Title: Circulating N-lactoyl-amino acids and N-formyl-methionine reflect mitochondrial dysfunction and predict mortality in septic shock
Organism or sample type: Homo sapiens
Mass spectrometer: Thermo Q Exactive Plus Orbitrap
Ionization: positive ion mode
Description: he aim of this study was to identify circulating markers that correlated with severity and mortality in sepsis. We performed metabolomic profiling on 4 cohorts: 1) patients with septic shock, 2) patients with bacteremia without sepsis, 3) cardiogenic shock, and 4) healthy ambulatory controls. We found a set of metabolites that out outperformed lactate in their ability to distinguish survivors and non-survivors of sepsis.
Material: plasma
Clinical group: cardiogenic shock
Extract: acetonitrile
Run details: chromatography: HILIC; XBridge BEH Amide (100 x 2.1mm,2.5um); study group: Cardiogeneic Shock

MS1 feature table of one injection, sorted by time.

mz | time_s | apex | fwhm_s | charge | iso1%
499.056 | 222 | 8.0e5 | 14 | - | -
393.050 | 222 | 7.7e5 | 17 | - | -
319.165 | 222 | 5.1e5 | 8 | 1 | 26
442.059 | 222 | 4.6e5 | 25 | - | -
450.047 | 222 | 4.2e5 | 16 | - | -
395.047 | 222 | 4.0e5 | 17 | - | -
503.050 | 222 | 3.4e5 | 14 | - | -
126.022 | 222 | 3.1e5 | 7 | - | -
301.139 | 222 | 3.1e5 | 12 | - | -
302.123 | 222 | 3.0e5 | 6 | - | -
190.097 | 222 | 3.0e5 | 6 | - | -
552.059 | 222 | 2.5e5 | 17 | - | -
214.107 | 222 | 2.1e5 | 7 | - | -
198.043 | 222 | 1.9e5 | 5 | - | -
495.062 | 222 | 1.7e5 | 17 | - | -
359.257 | 222 | 1.6e5 | 6 | - | -
113.107 | 222 | 1.6e5 | 7 | - | -
341.247 | 222 | 1.5e5 | 6 | - | -
168.033 | 222 | 1.4e5 | 5 | - | -
166.086 | 222 | 1.2e5 | 18 | - | -
319.128 | 222 | 1.2e5 | 6 | - | -
289.041 | 222 | 1.2e5 | 14 | - | -
76.039 | 222 | 1.2e5 | 15 | - | -
556.053 | 222 | 1.1e5 | 17 | - | -
235.108 | 222 | 1.1e5 | 11 | - | -
79.450 | 222 | 1.0e5 | 16 | - | -
505.047 | 222 | 1.0e5 | 13 | - | -
454.206 | 222 | 9.9e4 | 6 | - | -
662.060 | 222 | 8.7e4 | 19 | - | -
339.191 | 222 | 8.2e4 | 15 | - | -
71.060 | 222 | 6.7e4 | 23 | - | -
209.128 | 222 | 6.4e4 | 31 | - | -
90.055 | 222 | 5.8e4 | 22 | - | -
456.331 | 223 | 1.1e6 | 6 | 1 | 27
155.045 | 223 | 6.2e5 | 5 | - | -
157.061 | 223 | 4.7e5 | 6 | - | -
88.087 | 223 | 4.6e5 | 6 | - | -
199.082 | 223 | 4.0e5 | 18 | - | -
127.050 | 223 | 4.0e5 | 6 | - | -
181.072 | 223 | 4.0e5 | 9 | - | -
240.102 | 223 | 3.9e5 | 8 | 1 | 21
151.039 | 223 | 3.9e5 | 6 | - | -
224.091 | 223 | 3.0e5 | 5 | - | -
183.065 | 223 | 2.7e5 | 6 | - | -
114.055 | 223 | 2.5e5 | 9 | - | -
160.097 | 223 | 2.3e5 | 5 | - | -
168.065 | 223 | 2.3e5 | 7 | - | -
145.032 | 223 | 2.2e5 | 8 | - | -
167.107 | 223 | 2.0e5 | 8 | - | -
217.107 | 223 | 2.0e5 | 6 | - | -
99.055 | 223 | 1.8e5 | 79 | - | -
559.341 | 223 | 1.8e5 | 7 | - | -
129.055 | 223 | 1.7e5 | 13 | - | -
226.071 | 223 | 1.7e5 | 5 | - | -
651.338 | 223 | 1.7e5 | 8 | 1 | 41
111.044 | 223 | 1.7e5 | 13 | - | -
174.076 | 223 | 1.6e5 | 7 | - | -
172.097 | 223 | 1.4e5 | 8 | - | -
208.042 | 223 | 1.4e5 | 5 | - | -
157.043 | 223 | 1.2e5 | 5 | - | -
358.149 | 223 | 1.2e5 | 5 | - | -
694.382 | 223 | 1.1e5 | 5 | - | -
199.144 | 223 | 1.0e5 | 14 | - | -
185.117 | 223 | 1.0e5 | 8 | - | -
178.086 | 223 | 9.3e4 | 5 | - | -
120.011 | 223 | 9.2e4 | 22 | - | -
101.048 | 223 | 8.6e4 | 7 | - | -
155.070 | 223 | 8.3e4 | 15 | - | -
164.037 | 223 | 7.6e4 | 9 | - | -
164.070 | 223 | 6.7e4 | 8 | - | -
108.081 | 223 | 5.9e4 | 11 | - | -
97.076 | 224 | 1.1e6 | 7 | - | -
170.117 | 224 | 9.5e5 | 5 | - | -
182.048 | 224 | 7.9e5 | 5 | - | -
141.066 | 224 | 7.5e5 | 8 | - | -
170.058 | 224 | 6.8e5 | 6 | - | -
124.087 | 224 | 5.3e5 | 60 | - | -
272.185 | 224 | 5.0e5 | 7 | 1 | 13
170.970 | 224 | 4.4e5 | 6 | - | -
255.097 | 224 | 4.2e5 | 6 | - | -
96.068 | 224 | 4.2e5 | 7 | - | -
236.095 | 224 | 3.2e5 | 6 | - | -
188.128 | 224 | 3.2e5 | 6 | - | -
204.086 | 224 | 3.2e5 | 8 | - | -
153.041 | 224 | 3.2e5 | 7 | - | -
186.076 | 224 | 3.2e5 | 7 | - | -
206.085 | 224 | 2.9e5 | 5 | - | -
307.165 | 224 | 2.9e5 | 7 | - | -
111.055 | 224 | 2.9e5 | 23 | - | -
113.060 | 224 | 2.4e5 | 6 | - | -
142.123 | 224 | 2.4e5 | 6 | - | -
95.060 | 224 | 1.9e5 | 11 | - | -
98.071 | 224 | 1.5e5 | 50 | - | -
303.134 | 224 | 1.4e5 | 9 | - | -
224.049 | 224 | 1.4e5 | 9 | - | -
178.089 | 224 | 1.2e5 | 6 | - | -
153.091 | 224 | 1.2e5 | 11 | - | -
190.107 | 224 | 1.1e5 | 11 | - | -
154.050 | 224 | 1.0e5 | 5 | - | -
294.135 | 224 | 9.6e4 | 5 | - | -
135.080 | 224 | 9.0e4 | 13 | - | -
500.285 | 224 | 8.7e4 | 5 | - | -
341.044 | 224 | 7.2e4 | 18 | - | -
338.207 | 224 | 6.5e4 | 6 | - | -
82.053 | 224 | 6.1e4 | 34 | - | -
500.077 | 225 | 7.0e5 | 7 | 1 | 27
282.133 | 225 | 5.3e5 | 8 | - | -
174.112 | 225 | 5.3e5 | 6 | - | -
86.060 | 225 | 4.4e5 | 8 | - | -
337.175 | 225 | 4.2e5 | 7 | - | -
557.325 | 225 | 2.7e5 | 6 | - | -
198.087 | 225 | 2.4e5 | 6 | - | -
238.107 | 225 | 2.4e5 | 7 | - | -
131.058 | 225 | 2.2e5 | 7 | - | -
224.058 | 225 | 1.9e5 | 5 | - | -
140.082 | 225 | 1.8e5 | 9 | - | -
190.144 | 225 | 1.7e5 | 9 | - | -
196.054 | 225 | 1.3e5 | 7 | - | -
183.068 | 225 | 1.2e5 | 6 | - | -
196.097 | 225 | 9.1e4 | 13 | - | -
649.322 | 225 | 8.4e4 | 14 | - | -
268.038 | 225 | 6.7e4 | 6 | - | -
81.070 | 225 | 6.0e4 | 25 | - | -
140.034 | 225 | 5.8e4 | 6 | - | -
102.066 | 226 | 4.1e5 | 7 | - | -
185.056 | 226 | 3.6e5 | 13 | - | -
252.125 | 226 | 2.7e5 | 5 | 1 | 28
565.359 | 226 | 1.9e5 | 5 | - | -
394.172 | 226 | 1.8e5 | 7 | - | -
337.252 | 226 | 1.7e5 | 6 | - | -
230.102 | 226 | 1.6e5 | 8 | - | -
229.154 | 226 | 1.6e5 | 6 | - | -
122.024 | 226 | 1.4e5 | 6 | - | -
269.190 | 226 | 1.3e5 | 5 | - | -
287.200 | 226 | 1.1e5 | 5 | - | -
95.085 | 226 | 9.2e4 | 20 | - | -
616.405 | 226 | 7.8e4 | 6 | - | -
227.066 | 226 | 7.6e4 | 12 | - | -
146.980 | 226 | 7.5e4 | 17 | - | -
251.128 | 226 | 7.0e4 | 8 | - | -
100.039 | 226 | 6.7e4 | 29 | - | -
105.070 | 226 | 6.6e4 | 7 | - | -
138.066 | 226 | 6.2e4 | 14 | - | -
524.369 | 228 | 9.7e5 | 6 | 1 | 33
595.369 | 228 | 8.6e5 | 5 | 1 | 26
393.223 | 228 | 7.5e5 | 7 | 1 | 16
504.271 | 228 | 6.3e5 | 6 | 1 | 28
364.196 | 228 | 6.2e5 | 7 | 1 | 19
286.139 | 228 | 5.2e5 | 7 | - | -
323.171 | 228 | 4.4e5 | 13 | - | -
301.118 | 228 | 4.4e5 | 14 | - | -
579.375 | 228 | 4.3e5 | 5 | 1 | 39
139.050 | 228 | 4.3e5 | 8 | - | -
254.220 | 228 | 3.9e5 | 6 | - | -
948.651 | 228 | 3.6e5 | 5 | - | -
85.028 | 228 | 3.4e5 | 12 | - | -
150.112 | 228 | 3.3e5 | 6 | - | -
153.127 | 228 | 2.6e5 | 5 | - | -
953.607 | 228 | 2.6e5 | 5 | 1 | 79
931.625 | 228 | 2.6e5 | 5 | - | -
244.065 | 228 | 2.3e5 | 8 | - | -
107.085 | 228 | 2.2e5 | 8 | - | -
253.109 | 228 | 2.2e5 | 7 | - | -
135.117 | 228 | 2.2e5 | 7 | - | -
347.169 | 228 | 2.2e5 | 5 | - | -
454.316 | 228 | 2.1e5 | 7 | - | -
149.023 | 228 | 1.8e5 | 137 | - | -
269.059 | 228 | 1.6e5 | 9 | - | -
634.369 | 228 | 1.6e5 | 6 | 1 | 46
633.254 | 228 | 1.5e5 | 6 | - | -
251.075 | 228 | 1.5e5 | 11 | - | -
311.149 | 228 | 1.4e5 | 7 | - | -
535.304 | 228 | 1.3e5 | 5 | - | -
256.224 | 228 | 1.3e5 | 5 | - | -
288.134 | 228 | 1.2e5 | 5 | - | -
152.043 | 228 | 1.0e5 | 11 | - | -
187.096 | 228 | 9.4e4 | 8 | - | -
305.150 | 228 | 8.8e4 | 6 | - | -
184.060 | 228 | 8.8e4 | 6 | - | -
371.138 | 228 | 7.6e4 | 9 | - | -
511.374 | 228 | 7.0e4 | 5 | - | -
109.101 | 228 | 5.7e4 | 24 | - | -
510.280 | 229 | 4.6e5 | 7 | 1 | 29
120.044 | 229 | 4.6e5 | 5 | - | -
270.134 | 229 | 4.2e5 | 7 | - | -
298.128 | 229 | 3.7e5 | 6 | - | -
328.211 | 229 | 2.8e5 | 10 | - | -
299.139 | 229 | 2.6e5 | 13 | - | -
383.112 | 229 | 2.0e5 | 6 | - | -
138.055 | 229 | 1.8e5 | 12 | - | -
812.041 | 229 | 1.8e5 | 8 | 1 | 35
153.029 | 229 | 1.4e5 | 6 | - | -
568.238 | 229 | 1.3e5 | 7 | - | -
132.102 | 229 | 1.0e5 | 12 | - | -
221.092 | 229 | 9.0e4 | 5 | - | -
402.284 | 229 | 8.9e4 | 8 | - | -
125.034 | 229 | 8.5e4 | 6 | - | -
673.306 | 229 | 7.8e4 | 10 | - | -
369.151 | 229 | 7.7e4 | 7 | - | -
185.038 | 229 | 6.3e4 | 6 | - | -
691.317 | 229 | 5.9e4 | 8 | - | -
180.102 | 230 | 5.9e5 | 9 | 1 | 14
146.027 | 230 | 5.7e5 | 6 | - | -
128.071 | 230 | 5.1e5 | 8 | - | -
376.123 | 230 | 4.5e5 | 7 | - | -
100.112 | 230 | 3.6e5 | 11 | - | -
146.117 | 230 | 3.6e5 | 7 | - | -
484.244 | 230 | 2.7e5 | 7 | 1 | 33
274.118 | 230 | 2.6e5 | 6 | - | -
137.060 | 230 | 2.5e5 | 8 | - | -
337.142 | 230 | 2.4e5 | 12 | - | -
189.069 | 230 | 2.3e5 | 8 | - | -
231.134 | 230 | 2.2e5 | 6 | - | -
264.054 | 230 | 1.3e5 | 6 | - | -
144.982 | 230 | 1.3e5 | 36 | - | -
450.176 | 230 | 1.3e5 | 6 | - | -
184.097 | 230 | 1.2e5 | 14 | - | -
381.079 | 230 | 1.1e5 | 6 | - | -
229.118 | 230 | 1.1e5 | 7 | - | -
591.345 | 230 | 1.1e5 | 7 | - | -
119.085 | 230 | 8.8e4 | 34 | - | -
198.051 | 230 | 8.6e4 | 13 | - | -
496.339 | 230 | 8.6e4 | 14 | - | -
475.170 | 230 | 7.6e4 | 9 | - | -
355.186 | 230 | 7.6e4 | 7 | - | -
255.134 | 230 | 7.2e4 | 6 | - | -
492.316 | 230 | 7.1e4 | 5 | - | -
188.092 | 230 | 7.0e4 | 32 | - | -
309.181 | 230 | 6.9e4 | 21 | - | -
175.108 | 230 | 6.1e4 | 7 | - | -
671.292 | 230 | 5.6e4 | 10 | - | -
122.081 | 231 | 1.1e6 | 12 | 1 | 5
300.057 | 231 | 6.5e5 | 6 | - | -
201.050 | 231 | 4.6e5 | 13 | - | -
444.222 | 231 | 4.4e5 | 7 | 1 | 26
298.114 | 231 | 4.4e5 | 7 | - | -
553.294 | 231 | 3.9e5 | 7 | 1 | 29
162.022 | 231 | 2.8e5 | 6 | - | -
118.065 | 231 | 2.8e5 | 13 | - | -
360.069 | 231 | 2.7e5 | 5 | - | -
234.043 | 231 | 2.6e5 | 5 | - | -
269.138 | 231 | 2.2e5 | 6 | - | -
75.055 | 231 | 1.8e5 | 43 | - | -
167.045 | 231 | 1.7e5 | 5 | - | -
144.044 | 231 | 1.6e5 | 5 | - | -
335.124 | 231 | 1.3e5 | 6 | - | -
96.922 | 231 | 1.2e5 | 15 | - | -
710.377 | 231 | 1.2e5 | 5 | - | -
408.179 | 231 | 1.1e5 | 13 | - | -
290.142 | 231 | 1.1e5 | 7 | - | -
146.060 | 231 | 7.5e4 | 5 | - | -
570.320 | 231 | 7.3e4 | 6 | - | -
228.098 | 231 | 7.2e4 | 5 | - | -
89.035 | 231 | 7.2e4 | 20 | - | -
134.060 | 232 | 8.3e5 | 6 | - | -
269.088 | 232 | 4.4e5 | 7 | - | -
257.226 | 232 | 4.2e5 | 6 | - | -
513.299 | 232 | 3.8e5 | 7 | 1 | 31
144.066 | 232 | 2.7e5 | 7 | - | -
166.072 | 232 | 2.6e5 | 11 | - | -
179.037 | 232 | 1.4e5 | 9 | - | -
249.021 | 232 | 1.2e5 | 7 | - | -
245.095 | 234 | 4.3e5 | 6 | 1 | 13
173.128 | 234 | 2.4e5 | 14 | - | -
206.150 | 234 | 2.3e5 | 5 | - | -
207.138 | 234 | 2.3e5 | 6 | - | -
149.100 | 234 | 1.3e5 | 5 | - | -
310.165 | 234 | 1.3e5 | 6 | - | -
240.097 | 234 | 1.3e5 | 14 | - | -
545.362 | 234 | 1.2e5 | 6 | - | -
401.180 | 234 | 1.1e5 | 5 | - | -
651.370 | 234 | 1.0e5 | 5 | - | -
322.039 | 234 | 9.1e4 | 5 | - | -
594.336 | 234 | 8.4e4 | 19 | - | -
246.157 | 234 | 8.2e4 | 8 | - | -
206.117 | 234 | 8.2e4 | 9 | - | -
210.113 | 234 | 7.1e4 | 9 | - | -
288.119 | 234 | 5.9e4 | 5 | - | -
529.294 | 235 | 8.9e5 | 5 | 1 | 31
430.316 | 235 | 6.5e5 | 5 | 1 | 25
220.129 | 235 | 5.9e5 | 5 | - | -
189.087 | 235 | 5.0e5 | 7 | 1 | 8
431.181 | 235 | 2.7e5 | 6 | 1 | 23
287.100 | 235 | 2.6e5 | 16 | - | -
155.045 | 235 | 1.7e5 | 9 | - | -
197.102 | 235 | 1.6e5 | 5 | - | -
291.069 | 235 | 1.6e5 | 6 | - | -
207.076 | 235 | 1.4e5 | 6 | - | -
274.165 | 235 | 1.4e5 | 7 | - | -
172.072 | 235 | 1.4e5 | 12 | - | -
237.087 | 235 | 1.3e5 | 5 | - | -
106.065 | 235 | 1.3e5 | 6 | - | -
431.221 | 235 | 1.1e5 | 6 | - | -
482.228 | 235 | 9.8e4 | 5 | - | -
145.032 | 235 | 9.4e4 | 7 | - | -
630.384 | 235 | 8.4e4 | 5 | - | -
247.140 | 235 | 8.3e4 | 6 | - | -
291.118 | 235 | 8.3e4 | 6 | - | -
132.044 | 235 | 8.2e4 | 6 | - | -
263.139 | 235 | 6.9e4 | 7 | - | -
227.125 | 235 | 5.9e4 | 12 | - | -
376.269 | 236 | 5.5e5 | 7 | 1 | 20
186.112 | 236 | 5.0e5 | 13 | - | -
80.948 | 236 | 4.3e5 | 17 | - | -
152.071 | 236 | 4.3e5 | 7 | 1 | 9
263.102 | 236 | 4.2e5 | 7 | 1 | 15
326.196 | 236 | 3.2e5 | 7 | 1 | 16
544.305 | 236 | 2.2e5 | 6 | - | -
211.069 | 236 | 1.7e5 | 11 | - | -
285.084 | 236 | 1.7e5 | 6 | - | -
82.945 | 236 | 1.6e5 | 17 | - | -
257.099 | 236 | 1.0e5 | 5 | - | -
128.933 | 236 | 8.9e4 | 16 | - | -
208.100 | 236 | 7.3e4 | 10 | - | -
159.076 | 236 | 6.8e4 | 9 | - | -
172.133 | 236 | 6.2e4 | 7 | - | -
299.106 | 236 | 5.8e4 | 6 | - | -
134.027 | 236 | 5.5e4 | 5 | - | -
208.118 | 237 | 4.8e5 | 6 | - | -
281.113 | 237 | 4.0e5 | 6 | - | -
182.081 | 237 | 3.6e5 | 10 | 1 | 10
303.095 | 237 | 2.4e5 | 6 | - | -
313.100 | 237 | 2.0e5 | 7 | - | -
300.180 | 237 | 1.4e5 | 12 | - | -
238.071 | 237 | 1.3e5 | 9 | - | -
543.346 | 237 | 1.0e5 | 10 | - | -
290.160 | 237 | 9.8e4 | 6 | - | -
501.262 | 237 | 9.5e4 | 5 | - | -
214.138 | 237 | 9.5e4 | 6 | - | -
318.227 | 237 | 7.4e4 | 9 | - | -
132.138 | 237 | 6.7e4 | 6 | - | -
776.929 | 237 | 6.6e4 | 5 | - | -
568.347 | 237 | 6.4e4 | 7 | - | -
256.093 | 237 | 5.7e4 | 10 | - | -
100.076 | 239 | 8.7e5 | 7 | - | -
174.112 | 239 | 5.1e5 | 6 | - | -
158.027 | 239 | 4.4e5 | 6 | - | -
183.069 | 239 | 2.7e5 | 9 | - | -
754.948 | 239 | 1.8e5 | 6 | - | -
275.106 | 239 | 9.4e4 | 7 | - | -
196.094 | 239 | 7.9e4 | 5 | - | -
297.088 | 239 | 7.2e4 | 6 | - | -
555.935 | 239 | 5.9e4 | 5 | - | -
505.294 | 240 | 6.0e5 | 5 | 1 | 26
270.170 | 240 | 2.9e5 | 7 | 1 | 15
325.176 | 240 | 2.3e5 | 9 | 1 | 19
374.253 | 240 | 1.8e5 | 10 | 1 | 20
323.196 | 240 | 1.7e5 | 13 | - | -
164.071 | 240 | 1.6e5 | 10 | - | -
136.048 | 240 | 1.6e5 | 11 | - | -
527.278 | 240 | 1.4e5 | 6 | - | -
613.299 | 240 | 1.3e5 | 10 | 1 | 42
205.051 | 240 | 1.3e5 | 7 | - | -
195.088 | 240 | 1.2e5 | 16 | - | -
347.157 | 240 | 9.1e4 | 10 | - | -
214.073 | 240 | 8.9e4 | 5 | - | -
509.289 | 240 | 8.6e4 | 5 | - | -
281.149 | 240 | 8.4e4 | 6 | - | -
317.056 | 240 | 6.6e4 | 28 | - | -
302.196 | 241 | 5.8e5 | 18 | 1 | 18
542.289 | 241 | 2.0e5 | 6 | 1 | 27
176.038 | 241 | 2.0e5 | 9 | - | -
104.992 | 241 | 1.5e5 | 15 | - | -
290.196 | 241 | 1.2e5 | 10 | - | -
190.076 | 241 | 9.7e4 | 10 | - | -
73.076 | 241 | 9.1e4 | 42 | - | -
212.103 | 241 | 7.3e4 | 7 | - | -
602.353 | 241 | 5.7e4 | 6 | - | -
589.302 | 242 | 4.4e5 | 8 | 1 | 36
428.300 | 242 | 3.0e5 | 6 | - | -
380.256 | 242 | 1.7e5 | 20 | - | -
265.035 | 242 | 1.5e5 | 6 | - | -
264.123 | 242 | 1.4e5 | 5 | - | -
346.222 | 242 | 1.3e5 | 10 | - | -
525.329 | 242 | 1.2e5 | 5 | - | -
194.102 | 242 | 1.0e5 | 12 | - | -
172.060 | 242 | 8.0e4 | 5 | - | -
158.154 | 242 | 6.7e4 | 7 | - | -
212.128 | 242 | 6.0e4 | 5 | - | -
517.330 | 244 | 3.6e5 | 7 | 1 | 32
157.076 | 244 | 3.3e5 | 6 | - | -
176.128 | 244 | 2.8e5 | 12 | - | -
462.196 | 244 | 2.3e5 | 6 | - | -
219.170 | 244 | 2.2e5 | 7 | - | -
675.351 | 244 | 2.1e5 | 6 | 1 | 38
288.130 | 244 | 1.3e5 | 9 | - | -
219.077 | 244 | 1.3e5 | 6 | - | -
115.054 | 244 | 1.2e5 | 5 | - | -
467.152 | 244 | 1.1e5 | 7 | - | -
218.092 | 244 | 1.0e5 | 6 | - | -
173.071 | 244 | 9.5e4 | 5 | - | -
251.127 | 244 | 8.7e4 | 5 | - | -
409.186 | 245 | 8.3e5 | 6 | 1 | 23
132.081 | 245 | 6.7e5 | 7 | 1 | 12
180.102 | 245 | 5.9e5 | 9 | 1 | 14
305.186 | 245 | 5.6e5 | 19 | 1 | 21
503.278 | 245 | 5.6e5 | 6 | 1 | 24
130.065 | 245 | 5.2e5 | 8 | 1 | 15
91.054 | 245 | 4.4e5 | 6 | - | -
120.075 | 245 | 3.7e5 | 8 | - | -
